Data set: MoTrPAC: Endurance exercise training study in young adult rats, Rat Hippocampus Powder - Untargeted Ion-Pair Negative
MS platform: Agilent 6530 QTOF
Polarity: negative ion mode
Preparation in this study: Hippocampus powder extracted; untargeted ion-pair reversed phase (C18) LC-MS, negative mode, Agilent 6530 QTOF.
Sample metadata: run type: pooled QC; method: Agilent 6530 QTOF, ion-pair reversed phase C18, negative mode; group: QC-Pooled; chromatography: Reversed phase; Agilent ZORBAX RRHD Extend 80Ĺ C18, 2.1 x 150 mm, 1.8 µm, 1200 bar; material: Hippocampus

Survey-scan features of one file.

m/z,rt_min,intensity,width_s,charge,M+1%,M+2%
1124.012,8.02,1.3e3,5,1,68,-
866.985,8.02,1.3e3,5,-,-,-
1099.076,8.02,1.2e3,4,1,86,-
845.003,8.02,1.2e3,4,-,-,-
1065.570,8.02,1.2e3,4,2,112,-
733.031,8.03,4.2e3,5,-,-,-
910.059,8.03,2.6e3,4,2,74,-
1080.585,8.03,2.5e3,4,1,59,-
1127.040,8.03,2.2e3,4,-,-,-
1084.571,8.03,1.9e3,4,1,42,-
918.049,8.03,1.8e3,7,-,-,-
899.069,8.03,1.5e3,4,-,-,-
797.074,8.03,1.3e3,5,-,-,-
782.065,8.03,1.3e3,5,-,-,-
921.052,8.03,1.2e3,4,-,-,-
826.051,8.08,3.0e3,5,-,-,-
1196.082,8.08,2.5e3,3,1,46,-
754.061,8.08,1.7e3,6,-,-,-
463.001,8.08,1.7e3,5,-,-,-
911.029,8.08,1.6e3,6,-,-,-
384.032,8.10,2.1e3,5,-,-,-
1139.094,8.10,1.6e3,7,-,-,-
466.035,8.10,1.6e3,8,-,-,-
448.032,8.10,1.4e3,5,-,-,-
1051.947,8.12,4.5e3,5,1,32,-
532.004,8.12,1.3e3,7,-,-,-
505.001,8.12,1.1e3,22,-,-,-
721.055,8.13,1.3e3,6,-,-,-
422.998,8.22,1.4e3,22,-,-,-
381.010,8.27,1.7e3,18,-,-,-
501.956,8.32,1.3e3,4,-,-,-
61.989,8.33,5.1e3,17,-,-,-
580.985,8.33,1.3e3,13,-,-,-
434.073,8.35,1.4e3,7,-,-,-
463.010,8.42,1.8e3,19,-,-,-
130.944,8.43,1.4e3,14,-,-,-
59.015,8.43,1.3e3,15,-,-,-
589.978,8.43,1.3e3,4,-,-,-
217.003,8.45,1.3e3,8,-,-,-
606.085,8.48,3.5e3,14,-,-,-
509.995,8.48,3.0e3,3,-,-,-
1098.100,8.48,2.9e3,10,-,-,-
1164.106,8.48,2.5e3,4,-,-,-
1092.129,8.48,2.0e3,11,-,-,-
1057.187,8.48,1.8e3,12,-,-,-
1096.101,8.50,4.0e3,10,-,-,-
792.089,8.50,3.1e3,10,-,-,-
1080.136,8.50,2.9e3,11,-,-,-
1084.646,8.50,2.4e3,4,-,-,-
670.092,8.50,2.3e3,12,-,-,-
63.374,8.50,2.2e3,8,-,-,-
63.133,8.50,2.0e3,7,-,-,-
778.090,8.50,2.0e3,14,-,-,-
666.103,8.50,1.9e3,8,-,-,-
66.702,8.50,1.5e3,7,-,-,-
939.103,8.50,1.5e3,10,-,-,-
1077.182,8.50,1.4e3,11,-,-,-
718.107,8.50,1.4e3,11,-,-,-
815.021,8.50,1.3e3,10,-,-,-
65.151,8.50,1.2e3,7,-,-,-
1065.170,8.52,3.9e3,10,-,-,-
368.038,8.52,3.6e3,12,-,-,-
888.631,8.52,3.6e3,9,2,76,-
61.063,8.52,3.5e3,7,-,-,-
897.116,8.52,3.1e3,9,-,-,-
62.334,8.52,2.3e3,7,-,-,-
61.778,8.52,2.1e3,8,-,-,-
102.173,8.52,1.8e3,4,-,-,-
749.039,8.52,1.6e3,11,-,-,-
61.907,8.52,1.5e3,5,-,-,-
80.447,8.52,1.5e3,6,-,-,-
63.616,8.52,1.4e3,7,-,-,-
125.870,8.52,1.4e3,6,-,-,-
1087.152,8.52,1.4e3,12,-,-,-
81.930,8.52,1.2e3,6,-,-,-
63.345,8.52,1.2e3,6,-,-,-
1056.184,8.53,4.6e3,12,-,-,-
59.881,8.53,3.8e3,5,-,-,-
60.118,8.53,3.6e3,6,-,-,-
59.908,8.53,3.3e3,5,-,-,-
59.803,8.53,3.2e3,5,-,-,-
60.012,8.53,3.2e3,5,-,-,-
124.246,8.53,3.1e3,5,-,-,-
60.038,8.53,3.1e3,5,-,-,-
61.618,8.53,3.0e3,6,-,-,-
79.269,8.53,3.0e3,5,-,-,-
61.697,8.53,3.0e3,7,-,-,-
61.115,8.53,2.8e3,6,-,-,-
61.169,8.53,2.7e3,5,-,-,-
61.222,8.53,2.3e3,7,-,-,-
79.386,8.53,2.2e3,4,-,-,-
89.652,8.53,2.2e3,5,-,-,-
447.983,8.53,1.9e3,6,-,-,-
102.109,8.53,1.8e3,4,-,-,-
75.137,8.53,1.7e3,5,-,-,-
102.304,8.53,1.7e3,4,-,-,-
60.276,8.53,1.6e3,7,-,-,-
60.826,8.53,1.6e3,4,-,-,-
663.135,8.53,1.6e3,7,-,-,-
61.538,8.53,1.5e3,9,-,-,-
